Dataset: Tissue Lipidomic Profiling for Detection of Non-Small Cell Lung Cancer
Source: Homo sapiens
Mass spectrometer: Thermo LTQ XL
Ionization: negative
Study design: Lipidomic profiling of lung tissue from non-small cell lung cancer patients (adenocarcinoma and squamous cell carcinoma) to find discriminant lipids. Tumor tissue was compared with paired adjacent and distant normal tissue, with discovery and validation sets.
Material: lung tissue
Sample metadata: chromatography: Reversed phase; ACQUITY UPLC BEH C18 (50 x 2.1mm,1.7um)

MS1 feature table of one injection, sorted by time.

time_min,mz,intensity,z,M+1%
11.35,199.0254,5.3e4,-,-
11.35,215.0567,4.9e4,-,-
11.37,805.6434,3.9e5,-,-
11.37,868.6459,1.9e5,-,-
11.37,117.0191,8.1e4,-,-
11.37,195.0304,7.0e4,-,-
11.37,853.6620,6.1e4,-,-
11.37,260.9832,5.2e4,-,-
11.39,132.0191,3.9e5,-,-
11.39,770.4553,7.5e4,-,-
11.39,807.6521,6.7e4,-,-
11.39,278.0565,6.3e4,-,-
11.41,869.6472,1.8e5,-,-
11.43,211.0255,5.3e4,-,-
11.45,806.6472,2.0e5,-,-
11.45,380.0880,8.6e4,-,-
11.47,844.5992,4.5e5,1,24
11.47,829.5968,7.4e4,-,-
11.47,194.0352,5.4e4,-,-
11.49,351.0742,6.2e4,-,-
11.51,217.0155,6.1e4,-,-
11.51,360.7150,4.9e4,-,-
11.53,771.5747,3.5e5,-,-
11.53,381.0845,2.6e5,-,-
11.53,775.9531,9.3e4,-,-
11.53,139.0137,5.6e4,-,-
11.55,206.0713,4.9e4,-,-
11.57,166.0136,5.0e4,-,-
11.57,1042.6477,5.0e4,-,-
11.59,858.6795,5.1e5,1,39
11.59,207.0674,1.8e5,-,-
11.59,731.5952,1.3e5,-,-
11.59,845.6673,1.0e5,-,-
11.59,117.0195,7.2e4,-,-
11.61,769.9525,1.0e5,-,-
11.61,205.0513,6.8e4,-,-
11.61,704.5768,5.8e4,-,-
11.61,681.5791,5.1e4,-,-
11.63,692.5458,9.1e4,-,-
11.63,110.0234,5.4e4,-,-
11.65,714.6047,1.9e5,1,55
11.67,959.5271,6.5e4,-,-
11.67,656.5845,6.1e4,-,-
11.67,770.4555,5.7e4,-,-
11.67,180.8586,5.5e4,-,-
11.67,234.0417,4.9e4,-,-
11.69,624.5580,1.7e5,1,36
11.69,664.5895,7.8e4,1,59
11.69,614.5289,6.4e4,-,-
11.69,191.0096,4.9e4,-,-
11.70,817.6424,4.4e5,-,-
11.70,803.5806,3.4e5,-,-
11.70,866.5921,3.3e5,1,50
11.70,244.0673,3.1e5,-,-
11.70,893.6126,6.6e4,-,-
11.70,819.6528,6.5e4,-,-
11.70,732.5990,6.2e4,-,-
11.72,641.5480,1.2e5,1,48
11.74,219.0456,4.1e5,-,-
11.74,179.0553,5.3e4,-,-
11.76,818.6497,2.2e5,-,-
11.76,260.9832,4.9e4,-,-
11.78,960.6557,3.5e5,-,-
11.78,785.9659,8.2e4,2,72
11.78,962.6624,7.2e4,-,-
11.78,846.6257,6.7e4,-,-
11.80,846.5655,1.2e5,1,42
11.80,242.1759,1.0e5,-,-
11.82,308.9842,7.8e4,-,-
11.82,117.0188,7.0e4,-,-
11.84,961.6595,2.2e5,-,-
11.84,849.6714,2.1e5,1,49
11.84,693.5797,1.4e5,-,-
11.84,782.5917,9.2e4,-,-
11.84,699.5899,9.0e4,1,45
11.84,870.6825,8.4e4,-,-
11.84,847.6287,5.0e4,-,-
11.86,676.5895,1.6e5,1,52
11.86,960.0294,7.2e4,-,-
11.86,673.5739,6.6e4,-,-
11.86,158.0812,4.8e4,-,-
11.88,725.6055,2.4e5,1,46
11.88,776.6029,2.1e5,1,41
11.88,708.6162,2.0e5,1,44
11.88,698.5869,1.1e5,-,-
11.88,666.5605,5.0e4,-,-
11.90,869.6808,1.4e5,-,-
11.90,667.5636,6.8e4,-,-
11.92,661.5577,7.0e4,-,-
11.92,129.0544,5.8e4,-,-
11.92,648.9147,5.8e4,-,-
11.92,171.0555,4.9e4,-,-
11.94,197.0659,9.4e4,-,-
11.94,235.9258,6.2e4,-,-
11.94,694.5826,5.4e4,-,-
12.02,226.0365,7.1e4,-,-
12.04,157.0397,9.1e4,-,-
12.06,117.0194,6.9e4,-,-
12.06,198.0665,6.7e4,-,-
12.08,199.0618,8.4e4,-,-
12.08,260.9833,5.7e4,-,-
12.10,125.8988,5.0e4,-,-
12.12,873.6715,3.9e5,-,-
12.12,894.6624,6.7e4,-,-
12.12,210.0414,6.1e4,-,-
12.12,239.0572,5.8e4,-,-
12.12,192.0306,5.3e4,-,-
12.14,818.6299,2.3e5,1,67
12.14,868.6464,1.5e5,1,43
12.14,178.8580,5.4e4,-,-
12.14,775.9527,5.3e4,2,98
12.17,1120.6933,4.1e5,-,-
12.17,147.0302,9.9e4,-,-
12.17,188.0458,9.0e4,-,-
12.17,123.0187,7.5e4,-,-
12.19,307.0671,1.1e5,-,-
12.19,690.6046,7.8e4,-,-
12.19,198.0302,6.2e4,-,-
12.19,801.5327,6.0e4,-,-
12.19,227.0569,5.6e4,-,-
12.19,291.0723,4.9e4,-,-
12.21,122.0347,1.8e5,-,-
12.21,147.0189,1.6e5,-,-
12.21,135.0188,1.5e5,-,-
12.21,657.5130,6.8e4,-,-
12.21,1042.6467,5.7e4,-,-
12.21,233.0466,4.9e4,-,-
12.23,132.8666,4.2e5,-,-
12.23,134.8637,2.6e5,-,-
12.23,136.8619,1.3e5,-,-
12.23,160.0142,9.0e4,-,-
12.23,732.5476,8.9e4,-,-
12.23,117.0194,8.8e4,-,-
12.23,191.0454,6.1e4,-,-
12.23,101.0230,4.9e4,-,-
12.25,1121.6968,2.6e5,1,66
12.25,249.0784,1.4e5,-,-
12.25,406.1093,8.6e4,-,-
12.25,325.0945,5.6e4,-,-
12.25,706.6011,5.3e4,-,-
12.25,636.5586,4.9e4,-,-
12.27,781.5953,5.0e5,1,30
12.27,290.0689,3.5e5,-,-
12.27,733.5444,3.1e5,1,47
12.27,469.0213,3.0e5,-,-
12.27,120.0190,1.1e5,-,-
12.27,323.0793,9.7e4,-,-
12.27,289.0555,8.1e4,-,-
12.27,175.0614,6.5e4,-,-
12.27,165.0296,6.0e4,-,-
12.27,188.0094,5.4e4,-,-
12.27,156.0304,5.3e4,-,-
12.27,180.0558,5.2e4,-,-
12.27,193.0346,4.9e4,-,-
12.27,221.0823,4.8e4,-,-
12.27,135.9698,4.8e4,-,-
12.29,140.0242,2.6e5,-,-
12.29,278.0929,2.5e5,-,-
12.29,148.0505,2.0e5,-,-
12.29,340.1298,1.5e5,-,-
12.29,683.5285,1.4e5,-,-
12.29,180.8587,9.8e4,-,-
12.29,162.0298,9.7e4,-,-
12.29,176.0456,9.6e4,-,-
12.29,174.0300,9.1e4,-,-
12.29,163.0503,8.9e4,-,-
12.29,342.1288,7.8e4,-,-
12.29,163.0139,7.6e4,-,-
12.29,174.8600,7.2e4,-,-
12.29,848.6588,7.1e4,-,-
12.29,170.0462,6.9e4,-,-
12.29,136.9981,6.1e4,-,-
12.29,599.5016,5.7e4,-,-
12.29,225.0777,5.5e4,-,-
12.29,627.5325,4.9e4,-,-
12.32,163.0251,2.6e5,-,-
12.32,134.8934,2.1e5,-,-
12.32,531.1739,1.8e5,-,-
12.32,108.0189,1.1e5,-,-
12.32,289.0727,1.1e5,-,-
12.32,191.1070,1.1e5,-,-
12.32,260.0580,7.9e4,-,-
12.32,294.1792,7.8e4,-,-
12.32,201.0410,6.9e4,-,-
12.32,178.8581,6.9e4,-,-
12.32,212.8489,6.6e4,-,-
12.32,208.0622,6.3e4,-,-
12.32,177.8591,6.2e4,-,-
12.32,202.0615,6.0e4,-,-
12.32,194.0352,5.9e4,-,-
12.32,724.9111,5.6e4,-,-
12.32,176.8581,5.4e4,-,-
12.32,164.0343,5.3e4,-,-
12.32,136.0392,5.2e4,-,-
12.34,379.0825,4.6e5,-,-
12.34,169.0510,1.7e5,-,-
12.34,920.6768,1.6e5,1,51
12.34,239.0282,1.5e5,-,-
12.34,178.9768,1.2e5,-,-
12.34,532.9257,9.1e4,-,-
